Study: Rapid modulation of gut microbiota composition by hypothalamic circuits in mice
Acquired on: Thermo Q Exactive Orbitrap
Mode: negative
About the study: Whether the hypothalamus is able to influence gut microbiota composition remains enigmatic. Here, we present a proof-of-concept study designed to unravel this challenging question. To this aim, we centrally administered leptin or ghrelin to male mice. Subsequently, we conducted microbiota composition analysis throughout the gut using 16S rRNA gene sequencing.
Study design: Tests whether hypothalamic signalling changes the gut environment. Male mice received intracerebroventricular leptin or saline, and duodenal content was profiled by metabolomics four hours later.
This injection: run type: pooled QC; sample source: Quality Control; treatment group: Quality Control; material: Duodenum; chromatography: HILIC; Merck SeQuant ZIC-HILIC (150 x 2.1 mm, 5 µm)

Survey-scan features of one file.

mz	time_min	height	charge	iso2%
164.0477	2.54	6.3e4	-	-
286.0412	2.54	5.9e4	-	-
137.0255	2.54	5.6e4	-	-
861.5529	2.54	4.8e4	-	-
453.2853	2.54	4.6e4	-	-
771.5209	2.60	7.0e5	1	30
133.0519	2.60	6.9e5	-	-
145.0518	2.60	6.4e5	-	-
367.0132	2.60	5.9e5	-	-
237.0805	2.60	5.2e5	-	-
130.9312	2.60	5.0e5	-	-
190.0188	2.60	5.0e5	-	-
169.0516	2.60	4.7e5	-	-
401.2043	2.60	4.4e5	-	-
207.0516	2.60	4.3e5	-	-
245.9841	2.60	4.1e5	-	-
83.0255	2.60	4.1e5	-	-
254.0153	2.60	3.5e5	-	-
165.0237	2.60	3.4e5	-	-
142.0521	2.60	3.1e5	-	-
427.1975	2.60	3.0e5	-	-
84.0096	2.60	2.8e5	-	-
144.9246	2.60	2.3e5	-	-
492.2424	2.60	2.1e5	-	-
105.0205	2.60	2.0e5	-	-
103.0048	2.60	2.0e5	-	-
529.2834	2.60	1.9e5	-	-
144.9930	2.60	1.8e5	-	-
221.0307	2.60	1.8e5	-	-
545.2775	2.60	1.7e5	-	-
128.0189	2.60	1.6e5	-	-
440.2112	2.60	1.6e5	-	-
723.4988	2.60	1.5e5	-	-
181.0187	2.60	1.5e5	-	-
251.0597	2.60	1.5e5	-	-
496.2355	2.60	1.5e5	-	-
118.9054	2.60	1.4e5	-	-
265.1477	2.60	1.4e5	-	-
145.0631	2.60	1.3e5	-	-
136.9926	2.60	1.3e5	-	-
325.1845	2.60	1.3e5	-	-
237.0443	2.60	1.3e5	-	-
386.1643	2.60	1.3e5	-	-
84.9436	2.60	1.2e5	-	-
237.0255	2.60	1.2e5	-	-
259.0222	2.60	1.2e5	-	-
767.4930	2.60	1.1e5	-	-
72.9932	2.60	1.1e5	-	-
306.1379	2.60	1.0e5	-	-
114.0209	2.60	9.1e4	-	-
661.3600	2.60	8.9e4	-	-
69.0094	2.60	8.7e4	-	-
100.0049	2.60	7.8e4	-	-
102.0206	2.60	7.8e4	-	-
116.9299	2.60	7.2e4	-	-
332.1176	2.60	7.1e4	-	-
410.1672	2.60	6.7e4	-	-
63.9925	2.60	6.6e4	-	-
177.0237	2.60	6.5e4	-	-
143.0362	2.60	6.3e4	-	-
203.0568	2.60	6.1e4	-	-
885.5529	2.60	5.4e4	-	-
271.1296	2.60	5.4e4	-	-
137.0004	2.60	5.1e4	-	-
205.0722	2.60	5.1e4	-	-
152.9971	2.60	4.9e4	-	-
165.0204	2.60	4.7e4	-	-
110.0260	2.60	4.2e4	-	-
139.0161	2.60	4.0e4	-	-
193.0512	2.65	5.7e5	-	-
223.0650	2.65	5.6e5	-	-
246.9919	2.65	5.2e5	-	-
250.0680	2.65	4.6e5	-	-
352.1221	2.65	3.9e5	-	-
390.1595	2.65	3.5e5	-	-
206.9973	2.65	3.4e5	-	-
510.2888	2.65	3.1e5	-	-
513.2521	2.65	2.3e5	-	-
82.9465	2.65	2.0e5	-	-
320.1172	2.65	2.0e5	-	-
154.9998	2.65	1.8e5	-	-
647.3448	2.65	1.7e5	-	-
727.5297	2.65	1.6e5	-	-
139.0049	2.65	1.4e5	-	-
163.0412	2.65	1.4e5	-	-
301.1405	2.65	1.3e5	-	-
369.2146	2.65	1.2e5	-	-
166.0156	2.65	1.2e5	-	-
126.0210	2.65	9.3e4	-	-
156.0063	2.65	9.2e4	-	-
124.0715	2.65	9.2e4	-	-
125.0005	2.65	8.5e4	-	-
316.1514	2.65	7.4e4	-	-
231.0625	2.65	7.3e4	-	-
310.9318	2.65	5.9e4	-	-
178.0273	2.65	5.7e4	-	-
274.1117	2.65	5.5e4	-	-
89.0478	2.65	4.1e4	-	-
261.0189	2.65	4.0e4	-	-
311.0735	2.65	3.6e4	-	-
